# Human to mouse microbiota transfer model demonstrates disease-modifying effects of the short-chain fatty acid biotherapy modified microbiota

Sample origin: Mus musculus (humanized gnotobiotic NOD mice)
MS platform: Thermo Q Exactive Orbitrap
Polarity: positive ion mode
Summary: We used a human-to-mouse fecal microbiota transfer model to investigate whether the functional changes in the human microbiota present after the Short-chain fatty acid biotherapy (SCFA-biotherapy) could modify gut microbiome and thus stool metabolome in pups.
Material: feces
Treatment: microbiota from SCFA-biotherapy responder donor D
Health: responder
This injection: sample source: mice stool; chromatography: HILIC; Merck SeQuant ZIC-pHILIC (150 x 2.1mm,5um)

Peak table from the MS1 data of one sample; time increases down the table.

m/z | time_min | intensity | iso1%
287.1361 | 14.91 | 1.7e6 | -
358.2092 | 14.91 | 1.6e6 | -
246.0611 | 14.91 | 1.4e6 | -
192.0248 | 14.91 | 1.1e6 | -
331.1982 | 14.91 | 9.7e5 | -
226.0827 | 14.93 | 3.1e6 | -
365.2043 | 14.93 | 2.9e6 | -
290.1357 | 14.93 | 2.5e6 | -
288.0754 | 14.93 | 2.5e6 | -
447.1728 | 14.93 | 1.5e6 | -
343.1443 | 14.93 | 1.1e6 | -
286.0544 | 14.93 | 9.8e5 | -
308.0647 | 14.94 | 4.6e6 | -
160.1085 | 14.94 | 2.5e6 | -
337.1608 | 14.94 | 2.2e6 | -
282.1081 | 14.94 | 2.0e6 | -
301.1390 | 14.96 | 3.4e6 | -
288.1203 | 14.96 | 2.4e6 | -
158.0451 | 14.97 | 2.4e6 | -
393.1875 | 14.99 | 1.7e6 | -
302.1482 | 14.99 | 1.3e6 | -
158.0816 | 14.99 | 9.9e5 | -
272.0884 | 15.00 | 1.7e6 | -
283.1291 | 15.00 | 1.5e6 | -
147.0892 | 15.00 | 1.4e6 | -
343.1626 | 15.00 | 1.2e6 | -
206.0454 | 15.02 | 3.2e6 | -
173.0926 | 15.02 | 2.0e6 | -
404.1550 | 15.02 | 2.0e6 | -
236.1247 | 15.02 | 1.4e6 | -
259.0930 | 15.02 | 1.4e6 | -
198.0380 | 15.02 | 1.3e6 | -
419.2509 | 15.02 | 1.1e6 | -
201.0876 | 15.03 | 2.3e6 | -
432.2462 | 15.03 | 1.5e6 | -
172.0609 | 15.03 | 1.4e6 | -
295.1383 | 15.03 | 1.1e6 | -
466.2305 | 15.03 | 1.1e6 | -
172.1085 | 15.03 | 1.1e6 | -
317.2228 | 15.03 | 1.0e6 | -
199.1012 | 15.03 | 1.0e6 | -
264.0485 | 15.03 | 9.9e5 | -
188.0559 | 15.05 | 3.8e6 | -
369.2136 | 15.05 | 2.8e6 | -
169.0588 | 15.05 | 2.4e6 | -
228.0509 | 15.05 | 2.3e6 | -
101.0711 | 15.05 | 1.2e6 | -
145.0499 | 15.05 | 1.0e6 | -
405.1610 | 15.05 | 1.0e6 | -
311.1139 | 15.06 | 1.4e6 | -
264.1083 | 15.08 | 1.7e6 | -
206.0665 | 15.08 | 1.4e6 | -
303.1781 | 15.08 | 1.4e6 | -
185.0328 | 15.08 | 1.2e6 | -
287.0879 | 15.08 | 1.2e6 | -
258.1565 | 15.08 | 1.1e6 | -
142.0502 | 15.08 | 9.8e5 | -
136.0640 | 15.09 | 3.9e6 | -
332.1821 | 15.09 | 1.9e6 | -
231.1092 | 15.09 | 1.4e6 | -
235.0928 | 15.09 | 1.0e6 | -
280.0224 | 15.09 | 9.6e5 | -
308.1343 | 15.11 | 5.1e6 | -
406.1320 | 15.11 | 1.9e6 | -
285.1440 | 15.11 | 1.4e6 | -
296.1610 | 15.11 | 1.4e6 | -
341.1711 | 15.11 | 1.2e6 | -
398.2045 | 15.13 | 1.7e6 | -
333.1650 | 15.13 | 1.3e6 | -
250.0823 | 15.13 | 1.2e6 | -
272.1724 | 15.14 | 1.9e6 | -
334.1606 | 15.14 | 1.8e6 | -
328.1261 | 15.14 | 1.1e6 | -
257.1395 | 15.14 | 1.1e6 | -
416.2150 | 15.16 | 2.6e6 | -
403.1710 | 15.16 | 1.6e6 | -
382.1972 | 15.16 | 1.1e6 | -
362.1923 | 15.16 | 1.0e6 | -
375.1769 | 15.17 | 9.8e5 | -
399.2255 | 15.19 | 1.3e6 | -
234.1088 | 15.19 | 1.2e6 | -
384.1508 | 15.20 | 3.5e6 | -
459.2692 | 15.20 | 3.0e6 | -
361.2082 | 15.20 | 1.4e6 | -
425.2400 | 15.20 | 1.3e6 | -
311.1607 | 15.20 | 1.1e6 | -
186.0879 | 15.20 | 9.7e5 | -
322.1532 | 15.20 | 9.6e5 | -
312.0831 | 15.22 | 2.5e6 | -
249.1083 | 15.22 | 2.4e6 | -
376.1839 | 15.22 | 1.7e6 | -
355.1978 | 15.22 | 1.1e6 | -
173.0213 | 15.22 | 1.1e6 | -
321.1661 | 15.22 | 1.1e6 | -
441.2349 | 15.22 | 1.1e6 | -
291.1553 | 15.23 | 1.4e6 | -
116.0344 | 15.25 | 2.2e6 | -
174.0878 | 15.26 | 2.0e6 | -
139.0555 | 15.26 | 1.6e6 | -
88.0394 | 15.26 | 1.4e6 | -
134.0814 | 15.28 | 4.9e6 | -
315.1786 | 15.28 | 1.7e6 | -
318.1780 | 15.28 | 1.0e6 | -
245.1136 | 15.29 | 2.8e6 | -
336.0483 | 15.29 | 1.8e6 | -
501.2296 | 15.31 | 2.9e6 | -
339.1068 | 15.31 | 2.4e6 | -
185.0773 | 15.31 | 2.1e6 | -
338.1830 | 15.31 | 1.4e6 | -
570.4228 | 15.31 | 1.0e6 | -
118.0795 | 15.32 | 5.2e6 | -
275.1358 | 15.32 | 3.1e6 | -
130.1592 | 15.32 | 2.3e6 | -
118.0547 | 15.32 | 1.5e6 | -
132.0770 | 15.32 | 1.2e6 | -
330.1396 | 15.32 | 1.2e6 | -
288.1071 | 15.32 | 9.7e5 | -
331.1251 | 15.34 | 3.4e6 | -
232.0457 | 15.34 | 2.8e6 | -
97.9914 | 15.34 | 2.0e6 | -
289.1511 | 15.34 | 2.0e6 | -
344.2548 | 15.34 | 1.3e6 | -
266.0878 | 15.35 | 5.1e6 | 16
119.0837 | 15.35 | 2.8e6 | -
260.1245 | 15.35 | 2.7e6 | -
133.0610 | 15.35 | 1.4e6 | -
386.2035 | 15.35 | 1.1e6 | -
266.1531 | 15.35 | 1.0e6 | -
309.1661 | 15.35 | 9.9e5 | -
118.0719 | 15.38 | 4.9e6 | -
118.0981 | 15.38 | 3.6e6 | -
118.0521 | 15.38 | 2.5e6 | -
118.1193 | 15.38 | 2.2e6 | -
460.1578 | 15.38 | 1.1e6 | -
146.0926 | 15.38 | 1.0e6 | -
347.2118 | 15.40 | 1.4e6 | -
118.0756 | 15.41 | 4.4e6 | -
118.0690 | 15.41 | 3.3e6 | -
139.0685 | 15.41 | 1.4e6 | -
247.1657 | 15.41 | 1.2e6 | -
87.0442 | 15.43 | 5.1e6 | -
86.0601 | 15.43 | 2.9e6 | -
352.1604 | 15.43 | 9.9e5 | -
202.0828 | 15.43 | 9.7e5 | -
118.1029 | 15.44 | 4.4e6 | -
212.6235 | 15.44 | 2.0e6 | -
247.1444 | 15.44 | 1.3e6 | -
295.1142 | 15.44 | 1.2e6 | -
345.1649 | 15.46 | 2.8e6 | -
321.1439 | 15.46 | 2.1e6 | -
522.2034 | 15.46 | 1.7e6 | -
248.0590 | 15.46 | 1.6e6 | -
260.0535 | 15.46 | 1.4e6 | -
126.0222 | 15.47 | 3.9e6 | -
346.1351 | 15.47 | 3.4e6 | -
310.1763 | 15.47 | 2.9e6 | -
163.0605 | 15.47 | 2.4e6 | -
305.1341 | 15.47 | 2.2e6 | -
319.1253 | 15.47 | 2.0e6 | -
233.1249 | 15.47 | 1.9e6 | -
302.0994 | 15.47 | 1.5e6 | -
423.2356 | 15.47 | 1.3e6 | -
415.1467 | 15.49 | 1.9e6 | -
111.0442 | 15.49 | 1.8e6 | -
263.1242 | 15.49 | 1.1e6 | -
254.0193 | 15.49 | 1.1e6 | -
373.1603 | 15.49 | 1.0e6 | -
262.1037 | 15.50 | 4.4e6 | 12
234.1342 | 15.50 | 3.8e6 | -
280.1395 | 15.50 | 3.6e6 | -
495.2880 | 15.50 | 3.3e6 | -
276.1664 | 15.50 | 1.6e6 | -
331.1497 | 15.50 | 1.5e6 | -
409.1817 | 15.50 | 1.3e6 | -
248.1609 | 15.50 | 1.2e6 | -
148.0971 | 15.52 | 4.9e6 | -
291.1191 | 15.52 | 2.3e6 | -
302.1354 | 15.52 | 1.5e6 | -
227.1143 | 15.52 | 1.1e6 | -
332.1580 | 15.54 | 3.9e6 | -
129.0549 | 15.54 | 3.4e6 | -
274.0921 | 15.54 | 1.5e6 | -
233.1135 | 15.54 | 1.0e6 | -
362.1445 | 15.54 | 9.9e5 | -
422.1063 | 15.55 | 3.2e6 | -
110.0602 | 15.55 | 1.8e6 | -
162.0877 | 15.55 | 1.1e6 | -
205.1189 | 15.57 | 2.7e6 | -
146.0693 | 15.57 | 9.8e5 | -
186.0753 | 15.57 | 9.6e5 | -
283.1409 | 15.58 | 2.3e6 | -
234.0977 | 15.58 | 2.1e6 | -
198.0600 | 15.58 | 1.6e6 | -
295.1652 | 15.58 | 1.5e6 | -
184.0281 | 15.58 | 1.5e6 | -
452.2146 | 15.58 | 1.4e6 | -
496.2211 | 15.58 | 9.7e5 | -
287.1361 | 15.60 | 3.1e6 | -
319.1492 | 15.60 | 2.5e6 | -
469.2031 | 15.60 | 1.2e6 | -
316.1254 | 15.60 | 1.1e6 | -
257.1251 | 15.60 | 1.1e6 | -
238.0927 | 15.61 | 4.3e6 | -
272.1599 | 15.61 | 3.4e6 | -
220.0821 | 15.61 | 2.5e6 | -
191.0669 | 15.61 | 2.3e6 | -
285.1446 | 15.61 | 1.5e6 | -
333.1775 | 15.61 | 1.2e6 | -
304.1509 | 15.61 | 1.1e6 | -
218.1219 | 15.63 | 3.1e6 | 25
418.2303 | 15.63 | 1.1e6 | -
241.1187 | 15.63 | 1.1e6 | -
367.1713 | 15.63 | 9.7e5 | -
375.1174 | 15.64 | 2.5e6 | 18
234.0778 | 15.64 | 1.0e6 | -
397.2341 | 15.64 | 9.9e5 | -
275.1601 | 15.66 | 4.7e6 | -
150.0765 | 15.66 | 2.3e6 | -
222.0297 | 15.66 | 1.4e6 | -
436.1860 | 15.69 | 3.2e6 | -
231.0980 | 15.69 | 2.8e6 | -
264.6192 | 15.69 | 1.9e6 | -
310.1504 | 15.69 | 1.8e6 | -
202.0482 | 15.69 | 1.7e6 | -
195.0294 | 15.69 | 1.6e6 | -
375.1992 | 15.69 | 1.0e6 | -
288.1197 | 15.70 | 2.7e6 | -
206.1029 | 15.70 | 1.4e6 | -
435.2356 | 15.70 | 1.3e6 | -
269.1865 | 15.70 | 1.3e6 | -
382.1590 | 15.70 | 1.0e6 | -
342.1665 | 15.73 | 3.7e6 | -
246.1090 | 15.73 | 1.1e6 | -
316.1872 | 15.73 | 1.1e6 | -
348.0706 | 15.73 | 1.1e6 | -
531.2383 | 15.73 | 1.1e6 | -
244.1660 | 15.75 | 2.7e6 | -
360.1768 | 15.76 | 4.9e6 | 25
296.0983 | 15.76 | 2.7e6 | -
243.1081 | 15.76 | 1.5e6 | -
290.0883 | 15.76 | 1.1e6 | -
445.1937 | 15.76 | 1.1e6 | -
235.0930 | 15.78 | 1.5e6 | -
279.0482 | 15.78 | 1.2e6 | -
296.1346 | 15.78 | 9.6e5 | -
281.0639 | 15.79 | 2.2e6 | -
242.1252 | 15.81 | 9.6e5 | -
367.1142 | 15.82 | 2.3e6 | 27
444.2217 | 15.82 | 1.8e6 | -
463.2041 | 15.82 | 1.3e6 | -
198.0855 | 15.84 | 2.2e6 | -
222.6143 | 15.86 | 2.6e6 | 21
492.1940 | 15.86 | 9.9e5 | -
330.1188 | 15.87 | 1.9e6 | -
232.0820 | 15.87 | 9.5e5 | -
113.0711 | 15.89 | 2.3e6 | -
445.2222 | 15.89 | 1.0e6 | 43
479.2514 | 15.89 | 1.0e6 | -
288.0816 | 15.89 | 9.9e5 | -
311.1609 | 15.90 | 3.1e6 | -
317.1459 | 15.90 | 2.5e6 | -
127.0687 | 15.90 | 2.4e6 | -
298.1040 | 15.90 | 2.0e6 | -
296.1610 | 15.90 | 1.5e6 | -
177.1003 | 15.90 | 1.1e6 | -
370.1735 | 15.92 | 1.5e6 | -
176.1287 | 15.92 | 1.1e6 | -
392.1307 | 15.92 | 1.1e6 | -
323.1454 | 15.93 | 3.3e6 | -
303.1175 | 15.93 | 2.4e6 | -
209.1404 | 15.93 | 1.3e6 | -
337.1974 | 15.93 | 1.0e6 | -
225.1239 | 15.93 | 9.7e5 | -
324.1923 | 15.95 | 2.1e6 | 18
452.1767 | 15.95 | 1.8e6 | -
233.1248 | 15.95 | 1.6e6 | -
339.1547 | 15.95 | 1.6e6 | -
413.2402 | 15.95 | 1.1e6 | -
366.1305 | 15.95 | 1.0e6 | -
332.1569 | 15.96 | 4.1e6 | -
273.1198 | 15.96 | 2.7e6 | -
261.1198 | 15.96 | 1.6e6 | -
261.1566 | 15.96 | 1.2e6 | -
118.0614 | 15.98 | 2.4e6 | -
340.1877 | 15.98 | 9.9e5 | -
132.1023 | 15.98 | 9.6e5 | -
360.1502 | 15.99 | 4.2e6 | -
232.1932 | 15.99 | 2.0e6 | -
230.1627 | 15.99 | 1.4e6 | -
275.1726 | 15.99 | 1.1e6 | -
94.9297 | 16.01 | 2.9e6 | -
248.0885 | 16.01 | 1.5e6 | -
278.1869 | 16.01 | 1.3e6 | -
230.2056 | 16.01 | 1.1e6 | -
253.1187 | 16.01 | 1.0e6 | -
295.1504 | 16.01 | 1.0e6 | -
310.1767 | 16.02 | 2.5e6 | -
464.1997 | 16.02 | 2.4e6 | 25
398.1925 | 16.02 | 1.9e6 | 31
294.1306 | 16.02 | 1.7e6 | -
341.1226 | 16.04 | 4.6e6 | -
375.1762 | 16.04 | 3.1e6 | -
276.1670 | 16.04 | 3.0e6 | 14
270.1452 | 16.04 | 1.4e6 | -
251.1136 | 16.04 | 9.9e5 | -
381.0799 | 16.05 | 3.8e6 | -
267.1349 | 16.05 | 1.2e6 | -
364.1708 | 16.07 | 1.6e6 | 66
260.1357 | 16.07 | 9.8e5 | -
289.1148 | 16.09 | 3.1e6 | 13
472.2080 | 16.09 | 2.8e6 | -
248.1608 | 16.09 | 1.4e6 | -
260.1194 | 16.09 | 1.3e6 | -
376.1823 | 16.09 | 1.1e6 | -
486.1826 | 16.09 | 1.0e6 | -
427.2446 | 16.10 | 5.2e6 | 23
351.2127 | 16.10 | 5.0e6 | -
326.0496 | 16.10 | 4.1e6 | -
319.1619 | 16.10 | 2.5e6 | -
282.1542 | 16.10 | 1.2e6 | -
307.0962 | 16.12 | 2.1e6 | -
257.1503 | 16.12 | 1.8e6 | -
417.1866 | 16.12 | 1.3e6 | -
192.1389 | 16.12 | 1.2e6 | -
256.1063 | 16.12 | 1.2e6 | -
389.1329 | 16.12 | 1.1e6 | -
233.1501 | 16.13 | 3.3e6 | 9
270.1006 | 16.13 | 1.5e6 | -
271.1287 | 16.13 | 1.5e6 | -
295.1659 | 16.13 | 1.4e6 | -
94.9297 | 16.15 | 4.1e6 | -
171.1497 | 16.15 | 1.7e6 | -
286.1767 | 16.15 | 1.2e6 | -
192.0330 | 16.15 | 1.1e6 | -
283.1409 | 16.15 | 9.7e5 | -
234.0437 | 16.16 | 1.2e6 | -
335.1627 | 16.18 | 1.0e6 | -
407.2294 | 16.19 | 4.7e6 | 21
329.1730 | 16.19 | 3.2e6 | 23
338.1836 | 16.19 | 3.0e6 | -
353.2069 | 16.19 | 1.8e6 | -
269.1366 | 16.19 | 1.2e6 | -
351.1767 | 16.21 | 2.9e6 | 22
261.1447 | 16.21 | 1.7e6 | -
172.0375 | 16.24 | 1.4e6 | -
239.1507 | 16.24 | 1.2e6 | -
361.1587 | 16.24 | 1.1e6 | -
343.1611 | 16.24 | 1.1e6 | -
302.1717 | 16.24 | 1.0e6 | -
98.0602 | 16.25 | 5.0e6 | 7
246.1274 | 16.25 | 1.9e6 | -
372.1170 | 16.25 | 1.4e6 | -
291.1541 | 16.25 | 1.2e6 | -
352.2164 | 16.25 | 9.6e5 | -
345.1064 | 16.27 | 1.9e6 | -
405.2369 | 16.27 | 9.9e5 | -
404.2147 | 16.29 | 2.7e6 | -
233.1138 | 16.29 | 9.9e5 | -
448.2043 | 16.30 | 1.4e6 | -
172.0722 | 16.32 | 1.7e6 | -
271.1408 | 16.33 | 4.6e6 | 31
285.1566 | 16.33 | 1.9e6 | -
264.0720 | 16.35 | 2.3e6 | 12
197.0985 | 16.36 | 1.4e6 | -
400.2096 | 16.36 | 9.8e5 | -
205.1192 | 16.36 | 9.6e5 | -
327.1068 | 16.38 | 2.9e6 | 12
325.1611 | 16.39 | 2.3e6 | -
262.1519 | 16.39 | 1.6e6 | -
302.0278 | 16.39 | 1.1e6 | -
267.1350 | 16.41 | 1.9e6 | -
308.0981 | 16.41 | 1.1e6 | -
234.1455 | 16.42 | 9.8e5 | -
531.2689 | 16.44 | 2.0e6 | -
168.0297 | 16.44 | 1.6e6 | -
282.1935 | 16.44 | 1.0e6 | -
146.1655 | 16.45 | 1.0e6 | -
300.0960 | 16.47 | 2.4e6 | 14
303.1792 | 16.47 | 2.3e6 | -
317.1460 | 16.47 | 1.9e6 | 14
278.0876 | 16.47 | 1.5e6 | 16
261.0490 | 16.48 | 1.2e6 | -
258.1453 | 16.51 | 1.8e6 | -
262.0500 | 16.51 | 1.3e6 | -
329.0982 | 16.53 | 2.4e6 | -
301.1167 | 16.53 | 1.7e6 | -
377.1553 | 16.53 | 1.7e6 | 21
275.1725 | 16.53 | 1.2e6 | -
185.0563 | 16.53 | 1.1e6 | -
378.1878 | 16.56 | 1.2e6 | -
253.1188 | 16.56 | 1.0e6 | -
335.1013 | 16.56 | 1.0e6 | -
205.0826 | 16.58 | 2.5e6 | -
717.4681 | 16.58 | 1.5e6 | -
204.1349 | 16.59 | 1.1e6 | -
366.1881 | 16.59 | 1.1e6 | -
413.2291 | 16.59 | 1.1e6 | -
148.0972 | 16.62 | 5.0e6 | 9
276.1556 | 16.62 | 2.4e6 | -
302.1547 | 16.62 | 1.1e6 | -
